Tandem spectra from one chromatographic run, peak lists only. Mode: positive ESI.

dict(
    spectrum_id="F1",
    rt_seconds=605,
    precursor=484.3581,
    msms=[(179.1481, 36), (195.1360, 54), (197.9438, 44), (207.1148, 149), (218.0957, 35), (220.1109, 1000), (220.1607, 37), (221.1152, 255), (221.1431, 37), (246.0849, 38), (246.1073, 42), (282.0329, 44), (310.3078, 34), (311.3138, 36), (465.3914, 68), (466.3967, 45), (481.2557, 34), (484.3590, 133)]
)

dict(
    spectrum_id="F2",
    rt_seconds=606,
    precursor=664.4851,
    msms=[(187.0755, 105), (225.0882, 67), (227.1036, 65), (236.2355, 83), (257.2254, 219), (260.1287, 100), (285.2502, 68), (295.2030, 58), (303.2340, 132), (367.3601, 103), (509.4590, 1000), (510.4559, 301), (511.4612, 78), (552.3519, 303), (553.3570, 177), (564.5018, 181), (662.5014, 128), (664.4817, 443)]
)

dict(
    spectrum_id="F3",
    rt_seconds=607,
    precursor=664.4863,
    msms=[(193.1234, 42), (225.0879, 70), (227.1025, 53), (236.2362, 51), (257.2280, 95), (278.1500, 44), (303.2297, 117), (367.3612, 46), (509.4550, 1000), (510.4588, 342), (511.4611, 67), (552.3530, 143), (553.3568, 73), (554.3705, 41), (564.4986, 120), (661.3409, 44), (662.5024, 142), (662.6536, 48)]
)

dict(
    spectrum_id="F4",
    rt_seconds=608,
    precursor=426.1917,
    msms=[(199.1580, 163), (203.1418, 239), (257.1411, 122), (275.0443, 145), (286.0761, 186), (306.1924, 141), (314.0631, 722), (314.1835, 119), (315.0672, 230), (316.1279, 112), (346.0714, 118), (352.3943, 114), (356.1127, 1000), (357.1248, 166), (359.3338, 148), (368.2567, 193), (370.1382, 302), (424.3181, 277)]
)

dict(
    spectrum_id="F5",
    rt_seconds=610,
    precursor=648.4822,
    msms=[(190.1199, 284), (227.1095, 245), (245.1168, 221), (276.1578, 300), (286.1414, 1000), (304.1537, 744), (322.1638, 637), (350.1595, 193), (378.2275, 554), (379.2252, 183), (406.2191, 375), (434.2874, 376), (462.2762, 270), (490.3482, 367), (509.4595, 512), (646.2524, 317), (646.6346, 231), (648.4775, 204)]
)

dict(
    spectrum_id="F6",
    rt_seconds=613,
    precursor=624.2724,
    msms=[(193.0469, 34), (289.1023, 36), (305.0739, 42), (345.1649, 39), (361.1389, 274), (362.1420, 72), (363.1422, 29), (380.0531, 56), (417.2025, 170), (418.2027, 61), (419.2129, 29), (512.1476, 208), (513.1505, 71), (514.1444, 38), (568.2087, 660), (569.2136, 209), (570.2091, 55), (624.2723, 1000)]
)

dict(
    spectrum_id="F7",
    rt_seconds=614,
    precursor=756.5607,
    msms=[(184.0728, 1000), (184.1499, 31), (185.0770, 55), (186.0781, 174), (204.0867, 755), (205.0883, 64), (253.1601, 33), (295.0830, 35), (296.0862, 37), (364.3588, 54), (366.3712, 40), (394.4081, 98), (615.5308, 92), (616.5314, 40), (634.3147, 33), (711.9524, 79), (713.9600, 49), (753.5662, 52)]
)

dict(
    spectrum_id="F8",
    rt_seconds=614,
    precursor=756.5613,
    msms=[(184.0723, 1000), (186.0759, 182), (187.0799, 76), (204.0837, 175), (205.0973, 40), (235.1023, 32), (279.0840, 29), (338.2802, 32), (382.2827, 34), (394.4001, 113), (395.3999, 62), (453.3411, 31), (512.1517, 32), (615.5380, 91), (616.5230, 34), (634.3314, 65), (711.9530, 78), (753.5378, 42)]
)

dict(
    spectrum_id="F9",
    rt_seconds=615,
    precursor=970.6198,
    msms=[(167.9942, 762), (179.1852, 230), (187.0731, 306), (189.0560, 206), (189.1590, 228), (203.0719, 378), (209.0974, 210), (241.1135, 208), (299.2695, 312), (300.2668, 220), (338.0316, 214), (343.0296, 212), (406.2900, 208), (564.3925, 202), (915.6043, 1000), (916.6002, 654), (968.6830, 224), (970.6196, 412)]
)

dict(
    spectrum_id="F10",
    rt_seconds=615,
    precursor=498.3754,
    msms=[(187.1061, 51), (207.1181, 1000), (208.1198, 119), (209.2633, 20), (241.1070, 53), (254.2451, 77), (269.2693, 63), (297.2060, 40), (334.1659, 42), (335.4016, 30), (362.1681, 38), (370.3048, 39), (378.2222, 63), (417.2947, 59), (434.4061, 47), (441.2068, 57), (496.4806, 56)]
)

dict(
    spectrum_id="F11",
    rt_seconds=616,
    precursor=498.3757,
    msms=[(179.0825, 139), (202.1204, 59), (205.1002, 124), (207.1161, 1000), (208.1199, 307), (213.2021, 64), (239.0964, 93), (239.2548, 48), (241.1057, 60), (254.2479, 51), (285.2534, 55), (333.3503, 68), (354.0981, 49), (368.2136, 58), (401.4120, 49), (428.3841, 50), (445.7929, 79), (496.3942, 50)]
)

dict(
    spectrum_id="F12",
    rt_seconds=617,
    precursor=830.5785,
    msms=[(233.1154, 44), (279.1201, 41), (295.1158, 64), (316.1509, 35), (334.1623, 88), (336.1690, 27), (352.1741, 78), (353.1826, 36), (409.3496, 46), (658.4205, 39), (768.5406, 40), (770.5507, 111), (771.5506, 67), (772.5644, 27), (827.5964, 53), (828.5565, 106), (828.6202, 41), (830.5746, 1000)]
)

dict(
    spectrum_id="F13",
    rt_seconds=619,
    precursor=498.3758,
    msms=[(163.0366, 19), (167.9977, 18), (175.0131, 25), (178.0708, 16), (180.9908, 24), (200.0913, 21), (207.1169, 1000), (208.1199, 152), (223.1055, 22), (241.1034, 124), (244.1003, 15), (249.2094, 24), (259.1994, 20), (263.1809, 16), (438.3533, 22), (483.4748, 16), (496.3556, 26), (496.4854, 24)]
)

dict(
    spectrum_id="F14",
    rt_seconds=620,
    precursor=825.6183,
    msms=[(260.1620, 70), (270.1489, 94), (274.1411, 41), (286.0036, 56), (288.1607, 159), (304.1573, 38), (306.1709, 90), (307.1702, 55), (316.1532, 55), (334.1660, 1000), (335.1660, 266), (352.1767, 698), (353.1808, 42), (354.1842, 36), (464.2890, 59), (766.5373, 350), (767.5489, 186), (768.5463, 70)]
)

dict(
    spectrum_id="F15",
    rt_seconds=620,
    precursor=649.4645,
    msms=[(187.0713, 50), (191.1804, 57), (195.0639, 37), (213.0757, 212), (214.0766, 41), (215.0453, 47), (227.1075, 49), (423.1994, 98), (477.3187, 99), (478.3166, 37), (535.3225, 151), (536.3303, 36), (537.3384, 87), (538.3458, 40), (589.4459, 252), (590.4562, 89), (647.4465, 399), (649.4641, 1000)]
)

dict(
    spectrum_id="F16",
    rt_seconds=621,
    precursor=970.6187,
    msms=[(167.9931, 1000), (168.9915, 142), (173.1286, 214), (187.0753, 618), (189.0566, 559), (191.1776, 193), (217.1908, 168), (225.0864, 174), (227.1159, 264), (239.1087, 223), (251.1081, 171), (267.1357, 144), (338.0303, 267), (502.3318, 194), (562.2491, 316), (967.6503, 223), (968.6651, 220), (970.6204, 570)]
)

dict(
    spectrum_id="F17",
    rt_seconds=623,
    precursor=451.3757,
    msms=[(181.1016, 1000), (189.1263, 939), (189.1625, 793), (190.1632, 586), (201.1643, 646), (209.1141, 683), (228.0574, 720), (267.1003, 659), (312.2933, 573), (324.2604, 829), (351.2252, 829), (382.0700, 598), (385.2326, 659), (391.3918, 805), (394.2163, 829), (394.2931, 683), (433.2149, 683), (449.3698, 793)]
)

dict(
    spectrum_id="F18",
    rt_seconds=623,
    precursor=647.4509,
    msms=[(184.0517, 58), (187.0731, 109), (211.0620, 95), (213.0753, 173), (215.0506, 74), (313.2577, 60), (332.2243, 57), (363.1808, 103), (423.1989, 78), (474.2934, 70), (475.2970, 128), (476.3032, 60), (509.4485, 76), (535.3246, 206), (587.4249, 244), (588.4367, 135), (632.6434, 94), (647.4546, 1000)]
)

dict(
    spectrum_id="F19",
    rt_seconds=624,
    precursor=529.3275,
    msms=[(169.9824, 61), (199.1437, 60), (217.1405, 78), (272.2206, 100), (283.1849, 55), (360.3575, 59), (402.2286, 715), (403.2239, 102), (404.2304, 81), (430.2227, 1000), (431.2256, 160), (432.1644, 55), (432.2099, 126), (467.3892, 63), (470.3819, 63), (498.4191, 58), (526.4627, 59), (527.4534, 66)]
)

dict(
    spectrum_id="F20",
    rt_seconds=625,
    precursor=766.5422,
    msms=[(204.0848, 50), (289.1924, 51), (296.2110, 50), (299.2606, 91), (326.2425, 55), (355.0650, 55), (453.2458, 56), (510.3052, 71), (520.8683, 66), (575.4958, 104), (672.4932, 63), (697.1368, 59), (705.5192, 64), (743.5927, 50), (763.5953, 58), (763.6632, 54), (764.5458, 51), (766.5413, 1000)]
)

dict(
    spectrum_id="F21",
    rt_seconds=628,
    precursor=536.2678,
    msms=[(183.1205, 17), (197.1356, 18), (207.1226, 41), (225.1293, 96), (239.1434, 36), (243.1381, 21), (252.2699, 26), (261.2210, 46), (267.2162, 25), (277.2002, 18), (282.2807, 50), (295.2079, 1000), (296.2115, 234), (297.2098, 30), (299.2084, 16), (313.2177, 91), (369.2794, 173), (534.5187, 19)]
)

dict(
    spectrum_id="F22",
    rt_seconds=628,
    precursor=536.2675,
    msms=[(181.1034, 38), (183.1171, 32), (195.1315, 22), (197.1361, 42), (225.1280, 35), (252.2721, 30), (261.2206, 75), (267.2113, 42), (277.2054, 33), (279.2272, 41), (283.2877, 49), (295.2076, 1000), (296.2126, 256), (297.2096, 38), (313.2175, 66), (314.2198, 27), (369.2806, 241), (370.2826, 51)]
)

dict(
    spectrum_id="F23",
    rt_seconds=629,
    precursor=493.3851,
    msms=[(243.0988, 36), (251.1169, 27), (269.1346, 404), (270.1358, 93), (289.8756, 63), (319.2543, 46), (335.1714, 74), (341.3124, 49), (381.2590, 1000), (382.2646, 148), (383.2656, 75), (412.2807, 30), (442.4388, 29), (453.2991, 35), (477.0653, 27), (479.5693, 44), (490.1911, 33), (493.3872, 822)]
)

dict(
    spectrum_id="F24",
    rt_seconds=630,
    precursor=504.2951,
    msms=[(167.9705, 58), (167.9948, 1000), (168.9986, 206), (169.9881, 103), (189.1640, 97), (204.1314, 100), (207.1769, 75), (221.2256, 99), (236.2036, 62), (245.2324, 160), (263.2333, 305), (264.2395, 62), (284.2905, 124), (286.2922, 65), (330.2887, 59), (403.7892, 61), (414.3825, 64), (433.4436, 59)]
)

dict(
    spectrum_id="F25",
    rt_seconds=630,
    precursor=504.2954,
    msms=[(167.9917, 1000), (168.9965, 165), (169.0277, 68), (169.9885, 111), (193.1480, 58), (245.2253, 194), (246.2286, 177), (259.2322, 46), (263.2381, 321), (284.2925, 118), (286.3000, 49), (316.2214, 70), (316.7946, 49), (317.1435, 46), (403.2316, 53), (405.3816, 46), (414.3665, 86), (501.5241, 71)]
)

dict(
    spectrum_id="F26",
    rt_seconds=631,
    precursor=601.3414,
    msms=[(216.0330, 97), (229.0103, 82), (247.0106, 88), (249.1429, 93), (257.2240, 157), (285.2221, 91), (328.0968, 108), (329.0793, 81), (335.1824, 98), (385.7692, 96), (490.3210, 136), (558.4053, 107), (581.3782, 230), (598.4272, 121), (598.5510, 82), (599.4492, 189), (599.5101, 140), (601.3372, 1000)]
)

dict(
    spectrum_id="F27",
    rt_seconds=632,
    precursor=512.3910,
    msms=[(175.0160, 371), (185.1328, 93), (194.0074, 103), (203.1159, 90), (207.1164, 1000), (208.2084, 93), (223.1097, 172), (227.2171, 83), (235.2159, 121), (241.1065, 87), (291.0986, 107), (336.7957, 75), (342.0670, 94), (345.2477, 91), (367.1783, 72), (443.4204, 78), (493.4527, 78), (509.5121, 106)]
)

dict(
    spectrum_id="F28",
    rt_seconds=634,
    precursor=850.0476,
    msms=[(175.1421, 34), (223.0614, 41), (300.1749, 37), (333.2137, 44), (342.1708, 36), (355.0590, 40), (483.3314, 37), (577.3189, 37), (597.4883, 48), (705.4888, 88), (707.5044, 35), (780.5612, 169), (808.0009, 1000), (809.0035, 125), (809.0911, 41), (846.6220, 116), (847.5634, 71), (847.6404, 96)]
)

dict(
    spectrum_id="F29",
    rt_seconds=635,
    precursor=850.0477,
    msms=[(217.9964, 39), (260.0098, 92), (357.0731, 62), (388.1356, 45), (427.3554, 39), (430.2360, 45), (705.5052, 80), (706.4969, 40), (733.5567, 54), (780.5507, 233), (781.5508, 114), (782.5833, 60), (807.9977, 1000), (809.0046, 146), (846.5963, 61), (846.6184, 73), (847.6429, 122), (848.5423, 52)]
)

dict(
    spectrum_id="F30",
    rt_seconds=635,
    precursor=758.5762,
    msms=[(168.0668, 16), (184.0731, 163), (185.0804, 16), (186.0759, 499), (186.1166, 11), (187.0792, 27), (204.0864, 1000), (205.0897, 87), (206.0936, 18), (313.2675, 13), (537.4890, 21), (538.4887, 20), (704.6153, 15), (755.5111, 12), (756.5207, 12)]
)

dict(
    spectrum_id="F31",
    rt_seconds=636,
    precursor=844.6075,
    msms=[(177.0535, 162), (177.1689, 110), (195.1224, 105), (293.0988, 103), (309.2823, 106), (353.1620, 106), (451.3324, 109), (666.5425, 96), (705.5309, 137), (780.5609, 929), (782.5442, 192), (783.5914, 295), (784.5873, 164), (831.6143, 121), (841.5354, 94), (842.5759, 101), (842.6727, 103), (844.6017, 1000)]
)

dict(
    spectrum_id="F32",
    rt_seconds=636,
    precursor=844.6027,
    msms=[(184.0699, 79), (205.0928, 91), (238.1644, 70), (251.0278, 71), (264.2733, 67), (290.1498, 69), (449.2071, 70), (462.2764, 81), (487.3771, 81), (519.3491, 85), (541.3130, 69), (565.4767, 71), (780.5630, 584), (781.5541, 134), (783.5866, 276), (785.6128, 90), (841.5885, 76), (844.6009, 1000)]
)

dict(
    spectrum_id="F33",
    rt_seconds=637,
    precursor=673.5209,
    msms=[(177.0883, 1000), (178.0906, 197), (191.1047, 70), (193.1193, 518), (265.1753, 618), (282.1830, 57), (337.2342, 724), (338.2428, 90), (425.3181, 128), (474.4199, 58), (497.3820, 378), (535.4738, 114), (563.3470, 54), (575.5054, 167), (634.5120, 60), (655.3797, 55), (657.3867, 59), (671.6044, 71)]
)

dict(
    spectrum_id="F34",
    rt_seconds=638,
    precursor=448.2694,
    msms=[(167.9916, 1000), (168.9955, 125), (169.9899, 307), (237.1099, 152), (251.0460, 119), (259.1577, 146), (341.1961, 152), (344.0233, 152), (357.3531, 165), (366.1385, 161), (406.3166, 96), (420.4390, 127), (427.4008, 167), (445.2475, 98), (446.2988, 134), (446.4433, 69), (448.2677, 457)]
)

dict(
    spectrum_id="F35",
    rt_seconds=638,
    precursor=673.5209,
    msms=[(173.1345, 134), (177.0875, 650), (178.0932, 107), (193.1184, 503), (264.2689, 200), (265.1765, 357), (337.2351, 1000), (338.2394, 273), (353.2615, 126), (370.3656, 112), (425.3164, 219), (497.3795, 212), (535.4726, 234), (575.4974, 312), (577.3417, 120), (577.5157, 131), (652.6290, 338), (671.4996, 118)]
)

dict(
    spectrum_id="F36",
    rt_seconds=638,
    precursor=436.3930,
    msms=[(185.0235, 19), (216.1802, 29), (221.2244, 31), (229.0040, 27), (242.1856, 39), (243.1933, 35), (247.1033, 32), (311.3046, 23), (323.2647, 38), (324.2749, 44), (325.2646, 40), (329.3288, 24), (336.2702, 30), (337.1321, 22), (350.2767, 40), (426.1105, 22), (434.4622, 23), (436.3928, 1000)]
)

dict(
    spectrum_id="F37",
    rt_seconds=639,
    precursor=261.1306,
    msms=[(167.0701, 80), (184.1008, 186), (185.0882, 101), (189.0910, 43), (202.8697, 68), (205.1398, 71), (207.0910, 67), (214.0932, 114), (219.1243, 130), (228.8890, 74), (233.9021, 55), (259.2238, 89), (261.1312, 1000)]
)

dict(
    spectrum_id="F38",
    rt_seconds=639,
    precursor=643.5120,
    msms=[(167.9962, 75), (177.0873, 742), (178.0865, 174), (178.1256, 76), (193.1209, 1000), (239.0448, 67), (265.1767, 90), (337.2326, 787), (338.2373, 108), (353.2737, 132), (356.2454, 61), (398.2560, 65), (431.7799, 78), (494.3362, 62), (497.3817, 572), (498.3790, 95), (504.2762, 83), (530.2216, 75)]
)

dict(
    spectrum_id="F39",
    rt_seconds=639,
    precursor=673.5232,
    msms=[(177.0875, 659), (193.1199, 304), (264.2683, 532), (265.1785, 453), (279.2391, 185), (282.2813, 910), (283.2846, 271), (300.2852, 213), (337.2338, 1000), (497.3911, 210), (535.4739, 325), (575.4994, 282), (576.4987, 341), (634.6069, 238), (652.6271, 554), (654.6388, 322), (655.3851, 266), (656.3857, 224)]
)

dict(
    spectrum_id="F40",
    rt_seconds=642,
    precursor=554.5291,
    msms=[(185.0801, 88), (207.0453, 76), (215.0414, 70), (227.0404, 66), (256.2785, 65), (268.2970, 143), (274.2134, 55), (337.3229, 58), (355.0726, 171), (359.0637, 66), (367.3429, 62), (390.1942, 57), (403.0490, 57), (403.1291, 57), (429.0858, 59), (468.3347, 61), (470.4383, 70), (554.5320, 1000)]
)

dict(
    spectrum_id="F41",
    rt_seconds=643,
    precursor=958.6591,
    msms=[(324.1645, 143), (388.1669, 144), (406.1831, 318), (407.1852, 152), (563.2321, 404), (564.2350, 354), (619.2845, 175), (620.2908, 345), (621.2963, 247), (676.3610, 382), (677.3579, 171), (678.3649, 187), (712.2859, 180), (732.4247, 282), (733.4141, 221), (733.4581, 146), (956.6918, 201), (958.6483, 1000)]
)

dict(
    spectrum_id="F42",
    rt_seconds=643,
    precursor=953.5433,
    msms=[(406.1867, 111), (415.1744, 165), (471.2389, 72), (563.2294, 1000), (564.2299, 361), (565.2300, 94), (619.2894, 509), (620.2960, 166), (675.3517, 591), (676.3586, 217), (677.3639, 90), (711.2997, 49), (729.2865, 65), (731.4161, 385), (732.4152, 262), (733.4318, 65), (767.3543, 68), (823.4059, 54)]
)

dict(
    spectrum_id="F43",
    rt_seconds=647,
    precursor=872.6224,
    msms=[(244.8479, 43), (262.1761, 38), (267.0857, 39), (295.1198, 37), (323.1104, 56), (362.1662, 88), (363.1625, 62), (374.2049, 82), (397.1888, 38), (420.1966, 93), (465.2927, 36), (489.3055, 40), (644.4478, 56), (673.6495, 40), (812.5912, 66), (813.5987, 51), (870.6087, 87), (872.6213, 1000)]
)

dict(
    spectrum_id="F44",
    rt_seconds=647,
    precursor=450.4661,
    msms=[(213.0375, 101), (247.0614, 121), (265.2634, 113), (282.2787, 157), (299.2407, 96), (311.1767, 109), (316.1325, 114), (346.3618, 147), (349.2482, 116), (366.2408, 393), (368.2634, 100), (378.3077, 99), (390.2628, 106), (392.2600, 97), (405.2917, 107), (407.2806, 141), (427.2220, 110), (448.3148, 1000)]
)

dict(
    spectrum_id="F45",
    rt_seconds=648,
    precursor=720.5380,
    msms=[(205.1942, 73), (208.1707, 65), (283.2726, 60), (305.0743, 76), (354.3003, 71), (422.4405, 66), (452.2998, 161), (496.3379, 76), (549.5017, 101), (564.4308, 69), (573.5229, 81), (577.5152, 173), (608.4152, 290), (609.4265, 89), (610.4025, 95), (634.3533, 77), (662.5335, 67), (720.5401, 1000)]
)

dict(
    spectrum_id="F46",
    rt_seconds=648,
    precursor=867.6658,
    msms=[(288.1627, 174), (290.1718, 159), (305.2472, 127), (308.2685, 121), (318.1696, 285), (332.1434, 123), (334.1686, 271), (360.1443, 255), (362.1596, 1000), (363.1593, 441), (378.1531, 279), (380.1724, 566), (436.2317, 547), (790.5845, 143), (863.5828, 125), (863.6393, 159), (864.6163, 141), (865.5958, 146)]
)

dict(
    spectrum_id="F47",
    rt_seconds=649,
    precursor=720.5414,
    msms=[(275.1990, 51), (278.1386, 46), (373.2564, 49), (390.2623, 43), (419.3302, 49), (436.2650, 59), (452.2929, 77), (496.2928, 176), (497.2920, 44), (548.3913, 68), (549.4096, 75), (551.3479, 50), (564.4319, 100), (593.3654, 47), (608.4141, 571), (609.4177, 264), (718.5740, 49), (720.5379, 1000)]
)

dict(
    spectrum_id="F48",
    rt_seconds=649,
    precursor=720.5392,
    msms=[(278.1371, 54), (324.1436, 89), (424.3643, 35), (436.2756, 54), (496.2903, 344), (497.2867, 65), (498.2964, 55), (548.3846, 95), (548.4537, 46), (577.5155, 36), (600.5043, 35), (608.4173, 548), (609.4162, 146), (610.4268, 75), (660.5035, 39), (705.4899, 41), (717.4561, 56), (720.5387, 1000)]
)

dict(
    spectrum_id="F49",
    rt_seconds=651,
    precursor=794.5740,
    msms=[(197.0846, 7), (284.1120, 5), (374.2825, 6), (524.3180, 87), (525.3209, 29), (552.3503, 63), (553.3489, 13), (733.5355, 9), (790.5894, 8), (791.5856, 8), (792.5802, 8), (794.5735, 1000)]
)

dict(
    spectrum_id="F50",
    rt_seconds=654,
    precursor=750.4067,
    msms=[(169.1007, 36), (205.1242, 21), (299.2560, 23), (329.2292, 19), (341.2984, 19), (408.3057, 25), (551.5420, 20), (559.4821, 24), (593.3885, 33), (594.3734, 34), (691.3775, 24), (709.3810, 1000), (710.3807, 393), (711.3812, 625), (712.3800, 104), (713.3924, 36), (733.5220, 33), (748.6440, 48)]
)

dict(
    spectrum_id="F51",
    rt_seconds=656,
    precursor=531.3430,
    msms=[(167.9939, 120), (209.1263, 59), (262.2617, 44), (269.2241, 47), (345.2213, 56), (350.1436, 46), (364.3549, 84), (369.2212, 41), (404.2438, 644), (405.1935, 47), (405.2477, 224), (406.2538, 47), (432.2385, 1000), (433.2535, 161), (434.2522, 151), (445.3185, 39), (474.3755, 61), (476.3525, 57)]
)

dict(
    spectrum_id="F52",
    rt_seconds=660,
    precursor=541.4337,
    msms=[(168.0039, 202), (175.0106, 133), (210.0835, 137), (230.0837, 146), (261.1212, 389), (264.1988, 191), (276.0397, 135), (279.2500, 142), (282.2799, 200), (297.0144, 129), (401.2775, 1000), (402.2813, 421), (522.4598, 189), (524.3301, 172), (539.3979, 131), (539.4366, 148), (539.5561, 268), (541.4292, 519)]
)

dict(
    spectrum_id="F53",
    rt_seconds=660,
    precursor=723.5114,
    msms=[(171.0491, 60), (192.1449, 56), (200.1995, 80), (271.0972, 54), (274.2580, 62), (288.8968, 65), (329.2809, 58), (366.1491, 135), (392.3517, 55), (443.1938, 91), (557.5480, 62), (583.3542, 374), (584.3563, 233), (585.3586, 60), (643.9713, 74), (721.5497, 99), (721.6285, 56), (723.5156, 1000)]
)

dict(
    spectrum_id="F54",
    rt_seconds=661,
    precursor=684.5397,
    msms=[(195.0626, 365), (197.0776, 206), (221.0442, 652), (222.0430, 216), (223.0597, 456), (239.0541, 1000), (241.0709, 942), (295.1196, 161), (327.0712, 152), (453.2103, 152), (523.4703, 895), (524.4891, 325), (543.2697, 167), (545.4529, 697), (557.2815, 210), (579.3570, 159), (643.4269, 226), (669.4130, 182)]
)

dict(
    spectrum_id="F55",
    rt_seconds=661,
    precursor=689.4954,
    msms=[(195.0619, 40), (223.0580, 74), (241.0724, 132), (242.0696, 31), (465.2480, 38), (523.4708, 94), (524.4723, 35), (545.4531, 83), (546.4568, 34), (565.3411, 36), (575.4997, 39), (577.3713, 250), (578.3701, 89), (579.3759, 58), (580.3906, 50), (643.4272, 48), (687.5103, 32), (689.4943, 1000)]
)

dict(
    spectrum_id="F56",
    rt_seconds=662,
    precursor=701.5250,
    msms=[(191.1444, 316), (215.0448, 728), (216.0489, 143), (271.1072, 364), (297.2134, 130), (355.0703, 172), (359.0308, 153), (431.1404, 222), (453.2188, 330), (480.2383, 132), (519.3792, 209), (557.2786, 607), (558.2866, 171), (579.3687, 228), (580.3595, 142), (605.3722, 162), (683.4155, 732), (684.4216, 1000)]
)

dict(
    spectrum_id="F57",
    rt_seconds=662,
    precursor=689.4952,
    msms=[(239.0548, 53), (242.0722, 37), (401.2005, 35), (465.2490, 98), (467.2577, 44), (523.3040, 28), (523.4709, 71), (524.4702, 99), (535.4714, 67), (545.4496, 121), (546.4594, 78), (575.5084, 139), (577.3702, 263), (578.3743, 64), (579.3865, 82), (643.4301, 40), (686.4518, 36), (689.4966, 1000)]
)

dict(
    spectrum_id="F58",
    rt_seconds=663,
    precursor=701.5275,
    msms=[(191.1399, 134), (215.0488, 169), (271.1063, 371), (327.0845, 119), (431.1453, 122), (453.2186, 170), (467.2335, 114), (479.2339, 239), (519.3607, 109), (557.2797, 459), (563.4982, 132), (579.3604, 116), (605.3832, 146), (606.3740, 142), (683.4198, 1000), (684.4136, 362), (685.4344, 119), (701.5373, 106)]
)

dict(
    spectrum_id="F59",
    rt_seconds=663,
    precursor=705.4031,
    msms=[(184.0723, 34), (191.1490, 45), (215.0422, 32), (219.1684, 28), (263.1634, 31), (271.1063, 30), (325.1981, 32), (327.1135, 34), (355.0694, 75), (375.3104, 61), (443.0468, 29), (579.3426, 41), (589.5212, 44), (647.5662, 40), (684.4258, 31), (702.7036, 28), (703.4777, 119), (705.4041, 1000)]
)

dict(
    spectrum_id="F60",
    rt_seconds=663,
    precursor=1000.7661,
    msms=[(205.1527, 50), (239.1190, 53), (307.2640, 1000), (308.2664, 267), (317.1086, 54), (337.1642, 54), (343.0190, 76), (351.2910, 61), (355.0695, 84), (411.1294, 55), (550.0193, 62), (668.9531, 80), (683.0400, 53), (686.0098, 62), (711.6454, 61), (996.6920, 62), (998.6762, 53), (1000.7758, 114)]
)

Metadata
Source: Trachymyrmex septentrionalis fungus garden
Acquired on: maXis
Method: C18 reversed phase, ESI, maXis Q-TOF
Extract: dichloromethane/methanol
Material: fungus garden
Dataset: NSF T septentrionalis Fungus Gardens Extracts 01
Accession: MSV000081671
